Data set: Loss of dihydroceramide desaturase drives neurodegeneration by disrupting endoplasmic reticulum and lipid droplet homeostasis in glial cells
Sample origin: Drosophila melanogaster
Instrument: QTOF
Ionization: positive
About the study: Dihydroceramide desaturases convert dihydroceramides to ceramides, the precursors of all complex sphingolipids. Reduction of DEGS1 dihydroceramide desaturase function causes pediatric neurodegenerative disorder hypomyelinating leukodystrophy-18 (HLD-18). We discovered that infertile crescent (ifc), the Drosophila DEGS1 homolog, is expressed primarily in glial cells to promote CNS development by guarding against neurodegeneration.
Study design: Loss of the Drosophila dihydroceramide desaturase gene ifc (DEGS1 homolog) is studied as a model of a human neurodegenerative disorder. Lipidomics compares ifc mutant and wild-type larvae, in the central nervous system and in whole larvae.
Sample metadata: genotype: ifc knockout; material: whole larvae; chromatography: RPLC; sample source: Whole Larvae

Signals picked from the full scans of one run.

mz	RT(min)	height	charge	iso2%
97.029	1.32	2.7e3	-	-
444.174	1.32	2.7e3	-	-
198.032	1.32	2.5e3	-	-
423.090	1.32	2.4e3	-	-
447.068	1.32	2.3e3	-	-
293.170	1.32	2.1e3	-	-
667.231	1.32	2.1e3	-	-
303.201	1.32	2.0e3	-	-
413.159	1.32	1.9e3	-	-
360.223	1.32	1.8e3	-	-
273.229	1.32	1.7e3	-	-
260.197	1.33	9.7e3	-	-
273.145	1.33	8.0e3	1	-
279.156	1.33	7.6e3	-	-
304.162	1.33	7.4e3	-	-
248.114	1.33	7.3e3	-	-
205.154	1.33	6.7e3	-	-
286.213	1.33	6.7e3	-	-
294.146	1.33	5.9e3	-	-
244.130	1.33	5.9e3	-	-
302.135	1.33	5.6e3	-	-
207.006	1.33	5.5e3	-	-
303.161	1.33	5.3e3	-	-
274.212	1.33	5.1e3	-	-
255.134	1.33	4.8e3	-	-
601.333	1.33	4.7e3	-	-
1135.019	1.33	4.4e3	2	-
295.114	1.33	4.2e3	-	-
370.197	1.33	4.0e3	-	-
247.140	1.33	4.0e3	-	-
436.160	1.33	3.7e3	-	-
224.113	1.33	3.6e3	-	-
112.050	1.33	3.1e3	-	-
106.050	1.33	3.1e3	-	-
219.005	1.33	2.9e3	-	-
389.240	1.33	2.8e3	-	-
244.165	1.33	2.7e3	-	-
252.108	1.33	2.7e3	-	-
499.288	1.33	2.7e3	-	-
347.190	1.33	2.5e3	-	-
416.161	1.33	2.3e3	-	-
487.170	1.33	2.2e3	-	-
129.103	1.33	2.1e3	-	-
432.155	1.33	2.0e3	-	-
285.120	1.33	1.9e3	-	-
338.182	1.33	1.9e3	-	-
166.063	1.34	8.5e3	-	-
124.087	1.34	8.3e3	-	-
188.139	1.34	7.6e3	-	-
325.113	1.34	6.7e3	-	-
272.172	1.34	5.6e3	-	-
686.097	1.34	5.4e3	-	-
229.130	1.34	5.0e3	-	-
62.963	1.34	4.6e3	-	-
200.103	1.34	4.5e3	-	-
357.057	1.34	4.3e3	-	-
288.203	1.34	4.2e3	-	-
399.147	1.34	4.1e3	-	-
133.097	1.34	4.1e3	-	-
221.150	1.34	4.0e3	-	-
274.186	1.34	4.0e3	-	-
545.069	1.34	3.9e3	-	-
297.144	1.34	3.9e3	-	-
450.019	1.34	3.8e3	-	-
98.096	1.34	3.7e3	-	-
191.139	1.34	3.3e3	-	-
268.104	1.34	3.0e3	-	-
219.169	1.34	2.9e3	-	-
313.030	1.34	2.7e3	-	-
116.105	1.34	2.7e3	-	-
425.217	1.34	2.2e3	-	-
187.107	1.34	1.9e3	-	-
163.061	1.34	1.8e3	-	-
1146.009	1.34	8.8e3	2	-
370.053	1.34	7.9e3	-	-
330.073	1.34	7.7e3	-	-
122.071	1.34	7.6e3	-	-
230.186	1.34	7.2e3	-	-
171.149	1.34	6.9e3	-	-
265.112	1.34	6.8e3	-	-
389.121	1.34	6.8e3	-	-
432.222	1.34	6.1e3	-	-
225.123	1.34	5.9e3	-	-
114.101	1.34	5.8e3	-	-
145.049	1.34	5.7e3	-	-
102.091	1.34	5.1e3	-	-
290.085	1.34	4.8e3	-	-
400.197	1.34	4.7e3	-	-
150.077	1.34	4.3e3	-	-
421.113	1.34	3.8e3	-	-
625.135	1.34	3.4e3	-	-
157.106	1.34	2.3e3	-	-
304.101	1.34	2.1e3	-	-
117.102	1.34	1.6e3	-	-
331.148	1.35	9.3e3	1	-
103.039	1.35	7.3e3	-	-
648.127	1.35	5.5e3	-	-
559.101	1.35	4.3e3	-	-
221.019	1.35	4.3e3	-	-
543.133	1.35	4.2e3	-	-
647.117	1.35	3.5e3	-	-
300.003	1.35	3.3e3	-	-
707.222	1.35	3.1e3	-	-
1153.997	1.35	3.1e3	2	-
88.076	1.35	3.0e3	-	-
380.167	1.35	2.6e3	-	-
274.090	1.35	2.1e3	-	-
173.139	1.36	9.3e3	-	-
260.027	1.36	9.1e3	-	-
327.994	1.36	5.8e3	-	-
213.075	1.36	5.4e3	-	-
191.075	1.36	4.2e3	-	-
321.985	1.36	3.9e3	-	-
179.090	1.36	3.9e3	-	-
90.976	1.36	3.5e3	-	-
374.107	1.36	3.0e3	-	-
261.093	1.36	2.6e3	-	-
226.952	1.36	2.5e3	-	-
501.078	1.36	2.5e3	-	-
392.035	1.36	2.3e3	-	-
443.093	1.36	2.0e3	-	-
326.983	1.36	1.9e3	-	-
602.143	1.36	1.8e3	-	-
374.040	1.36	1.7e3	-	-
585.116	1.36	1.4e3	-	-
485.064	1.37	8.3e3	-	-
765.179	1.37	5.8e3	1	31
238.967	1.37	4.2e3	-	-
320.975	1.37	3.3e3	-	-
220.072	1.37	3.1e3	-	-
491.051	1.37	2.4e3	-	-
226.106	1.37	2.2e3	-	-
507.038	1.37	2.1e3	-	-
274.043	1.37	1.6e3	-	-
343.967	1.37	1.5e3	-	-
266.012	1.37	1.5e3	-	-
198.973	1.37	1.4e3	-	-
142.948	1.38	7.1e3	-	-
87.044	1.38	5.1e3	-	-
264.014	1.38	4.9e3	-	-
82.945	1.38	4.0e3	-	-
483.021	1.38	3.4e3	-	-
124.937	1.38	3.0e3	-	-
231.146	1.38	2.9e3	-	-
207.972	1.38	2.4e3	-	-
543.023	1.38	1.8e3	-	-
540.980	1.38	1.7e3	-	-
254.941	1.38	1.6e3	-	-
825.136	1.38	1.4e3	-	-
151.048	1.39	4.8e3	-	-
481.023	1.39	4.0e3	-	-
164.008	1.39	3.9e3	-	-
498.994	1.39	2.6e3	-	-
352.056	1.39	2.6e3	-	-
258.980	1.39	2.1e3	-	-
146.092	1.39	2.0e3	-	-
538.984	1.39	1.5e3	-	-
180.904	1.39	7.7e3	-	-
96.921	1.39	6.5e3	-	-
152.032	1.39	4.4e3	-	-
496.996	1.39	4.0e3	-	-
185.990	1.39	3.3e3	-	-
155.042	1.39	2.9e3	-	-
232.959	1.39	2.7e3	-	-
98.919	1.39	2.4e3	-	-
271.965	1.39	1.7e3	-	-
556.952	1.39	1.6e3	-	-
285.996	1.39	1.5e3	-	-
554.954	1.39	1.5e3	-	-
287.938	1.39	1.5e3	-	-
158.921	1.39	1.5e3	-	-
823.140	1.39	1.4e3	-	-
192.025	1.40	9.2e3	-	-
214.006	1.40	5.7e3	-	-
134.019	1.40	5.6e3	-	-
236.998	1.40	4.8e3	-	-
192.999	1.40	3.9e3	-	-
244.012	1.40	3.6e3	-	-
533.156	1.40	3.4e3	-	-
781.153	1.40	2.6e3	-	-
132.987	1.40	1.7e3	-	-
188.035	1.40	1.7e3	-	-
162.955	1.40	1.6e3	-	-
556.122	1.40	1.5e3	-	-
601.095	1.40	1.4e3	-	-
112.895	1.41	8.8e3	-	-
276.001	1.41	3.4e3	-	-
254.019	1.41	2.9e3	-	-
347.093	1.41	2.8e3	-	-
549.130	1.41	1.9e3	-	-
528.106	1.41	1.9e3	-	-
306.079	1.41	1.7e3	-	-
506.138	1.41	1.5e3	-	-
579.114	1.41	1.5e3	-	-
783.152	1.41	1.5e3	-	-
550.117	1.41	1.5e3	-	-
242.018	1.42	7.8e3	-	-
177.024	1.42	6.9e3	-	-
501.038	1.42	4.7e3	1	-
200.066	1.42	4.0e3	-	-
207.998	1.42	3.9e3	-	-
229.980	1.42	3.9e3	-	-
196.877	1.42	3.5e3	-	-
252.971	1.42	3.3e3	-	-
150.013	1.42	2.6e3	-	-
205.068	1.42	2.5e3	-	-
223.946	1.42	2.5e3	-	-
201.964	1.42	2.2e3	-	-
274.953	1.42	2.0e3	-	-
200.974	1.42	1.7e3	-	-
568.161	1.42	1.7e3	-	-
476.135	1.42	1.7e3	-	-
214.140	1.42	1.5e3	-	-
148.060	1.43	9.1e3	-	-
90.054	1.43	8.3e3	-	-
164.029	1.43	6.8e3	-	-
449.068	1.43	6.5e3	1	-
138.053	1.43	5.3e3	-	-
185.032	1.43	4.6e3	-	-
101.071	1.43	4.5e3	-	-
455.011	1.43	4.3e3	1	48
114.892	1.43	4.0e3	-	-
222.987	1.43	3.4e3	-	-
178.992	1.43	3.0e3	-	-
255.092	1.43	2.8e3	-	-
206.126	1.43	2.0e3	-	-
216.947	1.43	1.9e3	-	-
512.971	1.43	1.8e3	-	-
313.051	1.43	1.6e3	-	-
245.953	1.43	1.6e3	-	-
244.078	1.43	8.7e3	1	-
176.008	1.43	8.3e3	-	-
216.014	1.43	6.9e3	-	-
193.006	1.43	6.1e3	-	-
159.027	1.43	3.4e3	-	-
120.965	1.43	3.3e3	-	-
162.049	1.43	3.3e3	-	-
322.055	1.43	2.5e3	-	-
133.059	1.43	2.2e3	-	-
191.981	1.43	2.1e3	-	-
502.150	1.43	1.9e3	-	-
465.041	1.43	1.6e3	-	-
364.137	1.43	1.6e3	-	-
432.171	1.43	1.4e3	-	-
246.937	1.43	1.4e3	-	-
302.127	1.43	1.3e3	-	-
156.042	1.44	9.2e3	-	-
292.197	1.44	8.7e3	1	-
380.129	1.44	8.6e3	-	-
200.040	1.44	8.5e3	1	-
140.067	1.44	6.5e3	-	-
120.064	1.44	6.4e3	-	-
260.052	1.44	6.1e3	-	-
180.002	1.44	3.1e3	-	-
257.993	1.44	2.9e3	-	-
214.989	1.44	1.9e3	-	-
535.125	1.44	1.9e3	-	-
204.086	1.44	1.7e3	-	-
345.058	1.44	1.6e3	-	-
150.058	1.45	7.4e3	-	-
208.980	1.45	3.4e3	-	-
269.088	1.45	2.7e3	-	-
175.000	1.45	2.7e3	-	-
363.071	1.45	2.2e3	-	-
230.963	1.45	2.1e3	-	-
331.078	1.45	1.7e3	-	-
112.049	1.45	1.7e3	-	-
152.055	1.45	1.6e3	-	-
273.048	1.45	1.6e3	-	-
219.026	1.45	1.4e3	-	-
384.151	1.45	1.4e3	-	-
144.101	1.46	8.3e3	1	-
176.065	1.46	7.5e3	-	-
70.064	1.46	7.0e3	-	-
133.031	1.46	7.0e3	-	-
104.053	1.46	6.0e3	-	-
373.136	1.46	4.4e3	1	-
210.049	1.46	4.1e3	-	-
474.217	1.46	2.0e3	-	-
249.060	1.46	1.9e3	-	-
72.080	1.46	1.7e3	-	-
265.033	1.46	1.6e3	-	-
231.987	1.46	1.6e3	-	-
294.153	1.46	1.4e3	-	-
88.038	1.46	1.4e3	-	-
77.038	1.47	7.2e3	-	-
247.043	1.47	5.2e3	-	-
347.120	1.47	3.3e3	-	-
98.059	1.47	3.3e3	-	-
227.138	1.47	2.2e3	-	-
69.069	1.47	2.0e3	-	-
142.025	1.47	1.9e3	-	-
409.182	1.47	1.8e3	-	-
101.107	1.47	1.6e3	-	-
358.148	1.47	1.5e3	-	-
143.072	1.47	1.4e3	-	-
277.031	1.48	8.0e3	1	-
131.051	1.48	6.9e3	-	-
81.044	1.48	6.3e3	-	-
107.048	1.48	5.0e3	-	-
146.059	1.48	4.5e3	-	-
105.044	1.48	3.6e3	-	-
263.016	1.48	2.8e3	-	-
213.123	1.48	2.5e3	-	-
144.078	1.48	2.3e3	-	-
407.075	1.48	2.2e3	-	-
215.138	1.48	2.1e3	-	-
159.109	1.48	2.1e3	-	-
409.112	1.48	2.0e3	-	-
268.104	1.48	2.0e3	-	-
190.049	1.48	1.8e3	-	-
267.108	1.48	1.7e3	-	-
251.137	1.48	1.7e3	-	-
79.054	1.48	1.6e3	-	-
180.087	1.48	5.1e3	-	-
305.155	1.48	3.6e3	-	-
149.060	1.48	3.5e3	-	-
305.063	1.48	2.5e3	-	-
292.116	1.48	2.5e3	-	-
216.040	1.48	2.4e3	-	-
415.101	1.48	2.4e3	-	-
263.138	1.48	2.0e3	-	-
384.199	1.48	1.9e3	-	-
349.182	1.48	1.7e3	-	-
292.154	1.48	1.6e3	-	-
202.070	1.48	1.6e3	-	-
231.082	1.48	1.5e3	-	-
122.094	1.48	1.4e3	-	-
321.130	1.49	9.1e3	1	-
135.002	1.49	4.8e3	-	-
377.144	1.49	4.4e3	-	-
162.997	1.49	4.0e3	-	-
56.049	1.49	3.7e3	-	-
218.042	1.49	3.2e3	-	-
192.159	1.49	3.0e3	-	-
200.953	1.49	2.6e3	-	-
283.174	1.49	2.2e3	-	-
184.978	1.49	2.2e3	-	-
400.169	1.49	1.8e3	-	-
189.132	1.49	1.7e3	-	-
390.154	1.49	1.6e3	-	-
280.055	1.49	1.6e3	-	-
425.107	1.49	1.5e3	-	-
189.051	1.50	7.4e3	-	-
327.193	1.50	3.2e3	-	-
289.089	1.50	3.1e3	-	-
159.085	1.50	2.7e3	-	-
202.107	1.50	2.7e3	-	-
178.971	1.50	2.6e3	-	-
256.174	1.50	2.4e3	-	-
344.227	1.50	2.2e3	-	-
181.026	1.50	1.9e3	-	-
283.051	1.50	1.6e3	-	-
302.130	1.50	1.5e3	-	-
260.114	1.50	1.4e3	-	-
222.093	1.50	1.4e3	-	-
152.066	1.50	1.4e3	-	-
148.114	1.51	7.7e3	-	-
146.027	1.51	6.8e3	-	-
155.090	1.51	4.6e3	-	-
245.094	1.51	2.4e3	-	-
246.176	1.51	2.3e3	-	-
115.052	1.51	2.0e3	-	-
81.066	1.51	2.0e3	-	-
80.047	1.51	1.8e3	-	-
362.217	1.51	1.6e3	-	-
125.042	1.51	1.5e3	-	-
334.212	1.51	1.4e3	-	-
179.062	1.52	3.8e3	-	-
109.062	1.52	3.1e3	-	-
311.161	1.52	2.1e3	-	-
428.036	1.52	1.9e3	-	-
401.144	1.52	1.8e3	-	-
139.057	1.53	2.3e3	-	-
171.149	1.53	9.0e3	-	-
111.055	1.53	5.6e3	-	-
171.096	1.53	1.9e3	-	-
195.035	1.53	1.6e3	-	-
168.066	1.53	1.4e3	-	-
152.071	1.54	2.0e3	-	-
186.078	1.54	1.7e3	-	-
133.098	1.55	7.2e3	-	-
278.108	1.55	1.8e3	-	-
101.074	1.55	1.7e3	-	-
245.016	1.55	1.4e3	-	-
96.065	1.55	1.4e3	-	-
284.031	1.55	1.4e3	-	-
599.390	1.56	4.3e3	1	-
399.144	1.56	3.7e3	-	-
300.201	1.56	3.3e3	-	-
377.147	1.56	3.1e3	-	-
109.065	1.56	3.0e3	-	-
219.082	1.56	2.9e3	-	-
526.362	1.57	3.9e3	2	-
373.068	1.57	2.6e3	-	-
425.214	1.57	1.9e3	-	-
346.223	1.57	1.7e3	-	-
333.130	1.57	1.5e3	-	-
218.106	1.58	4.7e3	-	-
122.096	1.58	4.2e3	-	-
